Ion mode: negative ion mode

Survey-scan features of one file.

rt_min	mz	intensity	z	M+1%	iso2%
11.75	265.148	1.1e2	1	12	-
13.04	172.831	1.1e2	-	-	-
13.13	485.281	1.0e2	1	34	-
13.23	263.165	1.3e2	-	-	-
13.61	168.837	9.9e1	-	-	-
13.74	172.832	1.2e2	-	-	-
14.03	405.265	1.2e2	-	-	-
14.27	172.833	1.1e2	-	-	-
14.32	170.834	1.5e2	-	-	-
14.33	168.836	9.8e1	-	-	-
14.44	172.830	1.2e2	1	11	-
14.45	172.833	1.1e2	1	12	-
14.61	655.418	1.4e2	1	43	-
14.61	172.832	1.0e2	-	-	-
14.64	902.671	9.5e1	-	-	-
14.71	901.672	1.6e2	-	-	-
14.71	681.293	1.4e2	1	42	16
14.91	172.832	1.2e2	-	-	-
15.22	395.258	1.4e2	-	-	-
15.43	405.266	3.0e2	1	29	-
15.45	627.442	1.1e2	-	-	-
15.47	116.925	2.8e2	-	-	-
15.61	683.511	1.2e2	-	-	-
15.70	873.671	1.3e2	-	-	-
15.80	494.104	1.8e2	1	32	44
15.80	492.107	1.8e2	-	-	-
15.80	887.663	9.7e1	-	-	-
15.81	885.671	1.3e2	-	-	-
15.83	1026.536	2.8e2	1	66	88
15.83	990.562	9.7e1	1	77	80
15.85	845.609	1.4e2	-	-	-
15.85	409.274	9.7e1	-	-	-
15.87	685.503	1.0e2	1	39	-
15.90	1027.538	1.9e2	-	-	-
15.91	197.807	1.4e2	-	-	-
15.92	405.270	2.2e2	-	-	-
15.92	887.653	1.0e2	-	-	-
15.96	467.314	4.6e2	1	37	9
15.96	655.505	2.1e2	1	55	-
15.96	453.333	1.1e2	-	-	-
